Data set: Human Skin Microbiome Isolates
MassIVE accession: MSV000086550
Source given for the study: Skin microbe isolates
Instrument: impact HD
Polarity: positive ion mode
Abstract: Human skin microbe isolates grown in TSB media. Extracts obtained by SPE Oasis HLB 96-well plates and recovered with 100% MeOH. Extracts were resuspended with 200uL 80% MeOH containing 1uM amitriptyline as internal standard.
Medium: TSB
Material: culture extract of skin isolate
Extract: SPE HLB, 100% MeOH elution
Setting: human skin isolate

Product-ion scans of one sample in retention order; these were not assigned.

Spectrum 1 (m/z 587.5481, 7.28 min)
strong (>30%): 587.5474
medium (5-30%): 558.0134 531.2464
weak (<5%): 475.1819 419.1141 475.9876 363.0496 585.4766 532.2508 413.9731 420.1199 559.0173 289.9408 476.1748

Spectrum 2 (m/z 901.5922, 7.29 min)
strong (>30%): 901.5917
weak (<5%): 369.2547

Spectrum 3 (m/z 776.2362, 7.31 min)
strong (>30%): 355.0602 299.0497 359.0180 223.0457
medium (5-30%): 356.0600 284.9960 371.0939 357.0601 429.0821 360.0205 300.0504 281.0357 225.0268 224.0480 341.0065 167.0325 372.0917 430.0859

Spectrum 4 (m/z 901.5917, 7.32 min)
strong (>30%): 901.5917
weak (<5%): 369.2549 370.2561 388.2701

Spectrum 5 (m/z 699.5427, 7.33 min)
strong (>30%): 369.2538 313.2621 311.2836 697.4866
medium (5-30%): 314.2658 370.2575 127.0108 108.9991 341.2592 183.0437 312.2862 111.0874 299.2448 109.0711 469.2715 355.2408 80.9994 95.0540

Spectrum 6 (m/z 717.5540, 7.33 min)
strong (>30%): 369.2555 145.0236 387.2651
medium (5-30%): 370.2576 108.9982 225.2030 127.0106 207.1906 313.2626 95.0538 109.0714 123.0886 137.1064 355.2398 111.0872 125.1044 96.9964 84.9950

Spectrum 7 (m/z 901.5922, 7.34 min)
strong (>30%): 901.5919
weak (<5%): 370.2593 387.2730

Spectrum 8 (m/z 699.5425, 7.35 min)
strong (>30%): 313.2619 369.2559 311.2827 697.4906 370.2574 469.2743 312.2863 127.0110
medium (5-30%): 108.9989 123.0890 314.2670 183.0421 109.0724 620.5280 239.2200 355.2411 355.0625 95.0534

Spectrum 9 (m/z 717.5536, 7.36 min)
strong (>30%): 369.2545 145.0240 387.2651
medium (5-30%): 370.2582 95.0534 207.1914 127.0112 225.2034 313.2606 108.9991 111.0865 123.0887 84.9950 109.0716 137.1063 97.0688 299.2460 388.2690

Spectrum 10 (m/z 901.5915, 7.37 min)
strong (>30%): 901.5916

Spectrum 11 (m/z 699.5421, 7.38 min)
strong (>30%): 369.2542 313.2607 311.2820
medium (5-30%): 108.9984 314.2648 370.2577 95.0535 312.2871 697.4851 696.6547 341.2593 299.2445 127.0116 109.0707 137.1046 123.0883 225.2025 239.2194

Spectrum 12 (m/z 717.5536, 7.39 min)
strong (>30%): 369.2549 145.0236 387.2658 370.2580
medium (5-30%): 127.0111 225.2038 108.9986 313.2620 123.0884 207.1922 137.1063 109.0713 95.0538 111.0871 151.1239 84.9950 388.2689 125.1053

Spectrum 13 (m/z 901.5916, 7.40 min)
strong (>30%): 901.5916

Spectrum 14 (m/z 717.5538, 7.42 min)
strong (>30%): 369.2548 145.0238 387.2639 108.9985
medium (5-30%): 313.2631 95.0539 370.2562 127.0109 225.2022 207.1921 355.2365 84.9944 109.0714 123.0890 111.0871 125.1047 96.9964 537.4844

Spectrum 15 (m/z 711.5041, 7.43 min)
strong (>30%): 711.5029
medium (5-30%): 469.2715 483.2881
weak (<5%): 484.2949 470.2780 369.2534 299.2454 285.2280 537.4851 327.2758 127.0123 123.0888 497.3078 84.9939 311.2833 455.2503 485.2915 447.2958

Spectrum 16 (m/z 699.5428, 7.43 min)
strong (>30%): 311.2833 313.2609 369.2566
medium (5-30%): 370.2585 697.4928 312.2856 696.6484 355.0597 697.6552 95.0536 123.0890 108.9984 111.0866 225.2063 579.5345 109.0708 341.2571 314.2648

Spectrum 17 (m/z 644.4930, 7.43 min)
strong (>30%): 312.2413 160.0181 344.2147 121.9985 283.2507
medium (5-30%): 299.2443 178.0312 313.2435 284.2537 242.2328 345.2233 179.0161 196.0422 114.0090 312.2859 641.5854 266.2306 346.2122

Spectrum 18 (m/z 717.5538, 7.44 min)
strong (>30%): 369.2535 145.0245 370.2570
medium (5-30%): 127.0116 387.2663 137.1060 95.0536 109.0712 225.2025 123.0887 108.9982 313.2644 84.9951 299.2464 714.5140 111.0872 355.2392 125.1044

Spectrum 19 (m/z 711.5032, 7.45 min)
strong (>30%): 711.5032
medium (5-30%): 469.2725 483.2886 369.2543 327.2773
weak (<5%): 299.2445 470.2781 484.2954 95.0529 108.9979 370.2572 285.2274 96.9974 123.0894 85.0676 111.0869 207.1910 355.2734

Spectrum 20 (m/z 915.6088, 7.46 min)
strong (>30%): 915.6074
weak (<5%): 370.2629 753.5622 388.2659 145.0238

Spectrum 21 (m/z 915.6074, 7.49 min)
strong (>30%): 915.6080
weak (<5%): 369.2603 370.2621

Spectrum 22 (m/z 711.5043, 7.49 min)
strong (>30%): 711.5040
medium (5-30%): 369.2544 469.2737 483.2895 327.2781 299.2450
weak (<5%): 484.2952 370.2574 328.2812 127.0097 123.0886 95.0536 470.2787 109.0715 108.9979 285.2291 151.1233 137.1059

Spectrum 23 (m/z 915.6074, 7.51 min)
strong (>30%): 915.6069
weak (<5%): 388.2726

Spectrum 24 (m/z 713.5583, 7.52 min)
strong (>30%): 711.5031 369.2546 327.2787
medium (5-30%): 370.2559 109.0709 328.2820 299.2454 127.0116 469.2736 108.9987 123.0887 355.2748 95.0534 483.2884 137.1066 225.2004 151.1216 207.1903

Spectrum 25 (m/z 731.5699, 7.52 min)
strong (>30%): 369.2554 145.0238 387.2656
medium (5-30%): 327.2778 370.2588 127.0109 207.1913 108.9982 225.2039 137.1061 84.9956 123.0889 109.0721 125.1039 95.0544 111.0877 151.1235 243.2155

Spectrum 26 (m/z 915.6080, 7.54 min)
strong (>30%): 915.6068
weak (<5%): 370.2552 369.2543

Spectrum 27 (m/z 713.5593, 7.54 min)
strong (>30%): 711.5036 369.2562
medium (5-30%): 327.2794 469.2717 483.2896 370.2593 299.2455 108.9987 328.2825 127.0118 355.2740 484.2890 95.0523 470.2800 123.0901
weak (<5%): 109.0721 145.0235 97.0699

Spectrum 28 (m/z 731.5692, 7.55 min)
strong (>30%): 369.2540 145.0243 387.2657
medium (5-30%): 327.2794 370.2578 127.0109 207.1914 151.1237 137.1062 225.2034 123.0880 108.9983 97.0690 111.0867 95.0540 109.0717 388.2707 243.2172

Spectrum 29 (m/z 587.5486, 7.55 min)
strong (>30%): 587.5475
medium (5-30%): 558.0154
weak (<5%): 586.0466 559.0192 310.2990 95.0549

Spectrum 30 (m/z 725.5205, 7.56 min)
strong (>30%): 725.5198
medium (5-30%): 483.2885 484.2878
weak (<5%): 299.2456 551.5046 203.0321 485.2938 300.2536 723.5016 225.2060 685.4323 84.9965 127.0115 137.1046 369.2527 185.0195 284.2523 145.0246

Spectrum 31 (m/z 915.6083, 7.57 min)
strong (>30%): 915.6065
weak (<5%): 645.3496 300.2464 913.5878 194.9805 96.9970

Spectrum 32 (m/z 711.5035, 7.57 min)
strong (>30%): 711.5039
medium (5-30%): 369.2535 483.2876 327.2791 469.2732 299.2477
weak (<5%): 95.0527 108.9970 109.0712 484.2957 370.2592 328.2823 137.1050 127.0101 355.2729 470.2761 537.4809 123.0892

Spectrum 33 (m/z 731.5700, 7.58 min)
strong (>30%): 369.2544 145.0239 127.0111
medium (5-30%): 387.2659 370.2575 327.2782 225.2015 108.9988 109.0707 137.1059 84.9951 194.9840 299.2446 123.0879 95.0540 728.5288 111.0873 207.1910

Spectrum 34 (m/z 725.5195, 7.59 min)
strong (>30%): 725.5190
medium (5-30%): 483.2892 484.2921
weak (<5%): 299.2441 461.3039 485.2976 300.2507 127.0108 551.5092 145.0231 369.2540 111.0879 95.0537 109.0708 723.4959 469.2752 123.0863 137.1081

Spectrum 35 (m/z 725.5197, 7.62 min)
strong (>30%): 725.5196
medium (5-30%): 483.2888 484.2922
weak (<5%): 299.2455 300.2482 485.2939 243.0679 461.3060 185.0202 127.0138 369.2547 84.9948

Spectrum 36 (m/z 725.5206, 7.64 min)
strong (>30%): 725.5203
medium (5-30%): 483.2889 484.2923
weak (<5%): 299.2461 469.2723 300.2486 485.2994 461.3047 243.0659 127.0123 145.0243 225.2033 185.0208 91.0052 109.0703 497.3087 84.9949

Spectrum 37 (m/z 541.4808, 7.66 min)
strong (>30%): 299.2459
medium (5-30%): 300.2483 523.4670 285.2279 123.0888 95.0543
weak (<5%): 109.0709 85.0673 524.4666 83.0525 243.2125 313.2617 151.1200 256.2468 301.2535 137.1081 207.1898 311.2829

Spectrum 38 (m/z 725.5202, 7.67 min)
strong (>30%): 725.5195
medium (5-30%): 483.2886 484.2917
weak (<5%): 299.2455 469.2731 300.2498 461.3083 497.3064 485.2935 551.5017 470.2758 685.4413 243.0640 185.0202 145.0259 648.5460 127.0107 455.2561

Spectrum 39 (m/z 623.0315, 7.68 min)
strong (>30%): 540.0034 623.0317 477.9852 558.0159
medium (5-30%): 393.9633 475.9896 455.9820 413.9700 331.9438 415.9653 351.9497 541.0068 289.9289 290.9131 457.9777
weak (<5%): 269.9204 125.9637 353.9455

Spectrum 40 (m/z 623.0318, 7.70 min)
strong (>30%): 540.0042 623.0331 477.9863 558.0150
medium (5-30%): 475.9901 393.9627 455.9821 413.9695 415.9657 331.9441 351.9500 541.0061 289.9306 457.9781 287.9352 290.9133 353.9462 373.9548

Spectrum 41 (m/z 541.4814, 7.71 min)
strong (>30%): 299.2447
medium (5-30%): 300.2474 523.4699 285.2285 95.0541 313.2622 109.0724 243.2148 524.4752 137.1056
weak (<5%): 123.0887 81.0357 301.2507 261.2279 85.0690 111.0855 97.0696 151.1214

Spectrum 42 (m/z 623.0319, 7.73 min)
strong (>30%): 540.0037 623.0320 477.9849 558.0150
medium (5-30%): 475.9883 393.9638 455.9821 413.9699 331.9428 415.9651 351.9506 541.0027 457.9783 289.9305 333.9406 395.9599 290.9127
weak (<5%): 373.9563

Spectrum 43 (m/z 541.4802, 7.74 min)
strong (>30%): 299.2465
medium (5-30%): 300.2492 285.2295 523.4669 95.0531 313.2647 109.0718 524.4691 123.0889 83.0512 97.0700 103.0436
weak (<5%): 314.2619 85.0695 261.2252 243.2157 256.2454 282.2701

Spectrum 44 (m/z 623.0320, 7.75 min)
strong (>30%): 540.0032 623.0309 477.9844 558.0145
medium (5-30%): 393.9633 475.9891 455.9821 413.9701 331.9435 415.9655 351.9506 541.0062 289.9292 457.9777 353.9452 290.9153 329.9474 269.9213

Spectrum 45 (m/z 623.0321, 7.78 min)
strong (>30%): 540.0033 623.0311 477.9859 558.0148
medium (5-30%): 393.9626 475.9883 455.9820 413.9705 415.9660 331.9432 351.9498 541.0044 289.9300 457.9774 353.9445 269.9235
weak (<5%): 373.9550 287.9328

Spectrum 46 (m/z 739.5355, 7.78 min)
strong (>30%): 739.5351
medium (5-30%): 483.2896 497.3039
weak (<5%): 484.2932 498.3127 299.2453 313.2621 737.5197 469.2728 511.3220 243.0688 461.3059 127.0116 485.2962 314.2655 737.3543 283.2457

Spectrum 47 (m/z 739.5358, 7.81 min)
strong (>30%): 739.5355
medium (5-30%): 483.2881 497.3064
weak (<5%): 484.2931 498.3073 469.2734 299.2453 313.2604 127.0108 470.2720 485.2914 84.9939 300.2489 203.0333 511.3149 183.0423 95.0530 475.3162

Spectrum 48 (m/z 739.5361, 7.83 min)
strong (>30%): 739.5349
medium (5-30%): 483.2887 497.3055
weak (<5%): 484.2915 299.2447 498.3089 469.2703 313.2598 243.0663 300.2484 511.3194 127.0113 485.2975 203.0312 461.3031

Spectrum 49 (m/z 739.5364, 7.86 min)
strong (>30%): 739.5354
medium (5-30%): 483.2888 497.3046
weak (<5%): 484.2923 498.3085 299.2450 469.2727 313.2615 461.3051 511.3218 485.2951 185.0218 300.2481

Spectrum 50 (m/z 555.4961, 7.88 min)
strong (>30%): 313.2613 299.2454
medium (5-30%): 300.2503 537.4824 314.2649 109.0714 538.4882 327.2768 95.0539 285.2279 123.0878 81.0352 71.0496
weak (<5%): 239.2175 137.1066 83.0529 97.0697 111.0857

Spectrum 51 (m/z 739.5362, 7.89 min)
strong (>30%): 739.5357
medium (5-30%): 483.2888 497.3057
weak (<5%): 484.2933 498.3080 469.2709 299.2487 313.2613 485.2922 461.3067 511.3185 300.2497 185.0227

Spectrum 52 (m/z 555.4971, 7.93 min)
strong (>30%): 299.2453 313.2615 537.4854
medium (5-30%): 300.2500 314.2643 538.4915 95.0538 109.0710 327.2761 81.0358 285.2304 243.2152 239.2194 97.0702
weak (<5%): 257.2340 137.1071 85.0686 71.0487

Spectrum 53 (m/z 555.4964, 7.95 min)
strong (>30%): 299.2453 313.2620
medium (5-30%): 314.2669 300.2490 537.4845 109.0714 95.0539 538.4865 285.2295 123.0891 327.2792 243.2159 97.0693 85.0664 71.0499
weak (<5%): 137.1061 239.2210 151.1237

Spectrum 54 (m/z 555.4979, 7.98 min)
strong (>30%): 299.2454 313.2617
medium (5-30%): 314.2668 300.2492 537.4862 109.0729 538.4918 95.0540 97.0712 286.2342 285.2258 552.6335 257.2303
weak (<5%): 123.0908 552.5125 327.2741 99.0861 83.0499

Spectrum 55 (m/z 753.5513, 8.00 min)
strong (>30%): 753.5507
medium (5-30%): 483.2883 511.3216
weak (<5%): 484.2925 512.3232 299.2477 751.5425 461.3074 485.2966 327.2773 328.2801 96.9947 145.0239 127.0106 185.0207

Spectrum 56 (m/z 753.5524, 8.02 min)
strong (>30%): 753.5516
medium (5-30%): 483.2889 511.3206
weak (<5%): 484.2917 512.3250 299.2472 461.3098 327.2802 485.2953 203.0327 513.3307 145.0237 185.0194 243.0711 300.2492 84.9951 328.2796

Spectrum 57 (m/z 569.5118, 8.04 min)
strong (>30%): 299.2450 327.2783 551.5036
medium (5-30%): 300.2476 328.2809 95.0539 552.5034 85.0690 137.1065
weak (<5%): 97.0694 123.0875 311.3027 271.2491 71.0496 109.0742 81.0355 284.2836 310.3029

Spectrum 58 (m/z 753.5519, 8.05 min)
strong (>30%): 753.5525
medium (5-30%): 483.2892 511.3219
weak (<5%): 484.2926 299.2449 512.3254 327.2785 485.2928 185.0213 461.3011 243.0672 203.0318 489.3403

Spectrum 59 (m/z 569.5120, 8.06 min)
strong (>30%): 299.2455 327.2786
medium (5-30%): 551.5027 300.2481 328.2822 552.5041 95.0529 85.0669 109.0713 81.0359
weak (<5%): 123.0880 271.2430 137.1053 243.2163 283.2515 97.0691 207.1879 151.1227

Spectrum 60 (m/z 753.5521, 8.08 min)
strong (>30%): 753.5515
medium (5-30%): 483.2894 511.3217
weak (<5%): 484.2915 299.2455 512.3256 485.2948 327.2773 461.3078 185.0193 91.0069 513.3289

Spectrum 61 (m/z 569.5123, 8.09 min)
strong (>30%): 299.2453 327.2791
medium (5-30%): 551.5026 328.2812 300.2499 552.5048 95.0535 109.0717 123.0876 97.0691
weak (<5%): 301.2502 111.0879 81.0361 151.1231 85.0674 165.1420 311.3041 83.0512

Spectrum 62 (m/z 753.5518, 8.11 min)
strong (>30%): 753.5518
medium (5-30%): 483.2893 511.3207
weak (<5%): 484.2921 299.2455 512.3248 327.2780 485.2945 461.3058 300.2499 513.3271

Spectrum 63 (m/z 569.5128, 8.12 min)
strong (>30%): 299.2453 327.2778
medium (5-30%): 551.5004 328.2813 300.2490 95.0532 109.0704 123.0882 552.5030 243.2151 329.2855 137.1056 151.1245
weak (<5%): 111.0875 85.0662 97.0692 313.2635 207.1925

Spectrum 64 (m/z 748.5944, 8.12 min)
strong (>30%): 483.2891 299.2457 511.3206 327.2776
medium (5-30%): 551.4998 484.2920 328.2818 552.5056 194.9816 512.3204 311.2820 300.2487
weak (<5%): 283.2501 461.3036 497.3033 553.5057 185.0212 243.0672

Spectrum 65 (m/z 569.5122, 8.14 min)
strong (>30%): 299.2450 327.2782
medium (5-30%): 551.5020 328.2827 300.2514 552.5065 95.0528 109.0704 83.0532 123.0880 243.2164 283.2667 85.0661 81.0350 137.1094 271.2459 111.0864
weak (<5%): 151.1253

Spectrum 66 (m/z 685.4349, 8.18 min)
strong (>30%): 685.4398
medium (5-30%): 311.2856 683.4335 297.2649 587.4933 312.2839 398.3575 682.6231 683.5520

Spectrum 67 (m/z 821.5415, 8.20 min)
strong (>30%): 753.5512 754.5549
medium (5-30%): 755.5533 756.5612 483.2938
weak (<5%): 511.3176 221.0968 685.4390

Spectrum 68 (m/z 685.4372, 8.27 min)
strong (>30%): 685.4367

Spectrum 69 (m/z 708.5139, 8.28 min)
strong (>30%): 551.3262 495.2614 607.3903 663.4549 552.3311 608.3927
medium (5-30%): 496.2643 664.4552 439.2002 609.3939 440.2093 665.4603
weak (<5%): 553.3336 383.1298 497.2741

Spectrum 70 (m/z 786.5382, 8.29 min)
strong (>30%): 124.0589 551.3265 495.2630 607.3915
medium (5-30%): 663.4547 664.4595 608.3935 552.3308 105.0389 122.0678 496.2664 125.0613
weak (<5%): 665.4595 439.1991 609.3947 553.3281 311.2838 784.1068

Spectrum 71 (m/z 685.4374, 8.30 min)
strong (>30%): 685.4372

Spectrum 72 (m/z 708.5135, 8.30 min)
strong (>30%): 551.3267 495.2630 607.3903 663.4553 552.3287 608.3931
medium (5-30%): 664.4562 496.2644 439.1974 609.3964 497.2674 553.3383 665.4595
weak (<5%): 440.2012

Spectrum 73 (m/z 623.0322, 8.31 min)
strong (>30%): 540.0030 623.0305 477.9859
medium (5-30%): 558.0143 393.9635 475.9891 455.9828 413.9685 541.0085 331.9453 415.9634 351.9500 457.9779 289.9297 287.9353
weak (<5%): 291.9254 125.9638 274.9164

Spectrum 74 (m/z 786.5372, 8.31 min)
strong (>30%): 124.0587 551.3259 495.2620 607.3920 663.4562
medium (5-30%): 608.3926 122.0679 552.3298 105.0390 664.4592 496.2639 125.0628 439.1964 553.3336
weak (<5%): 609.3975 106.0436 665.4640 440.1974
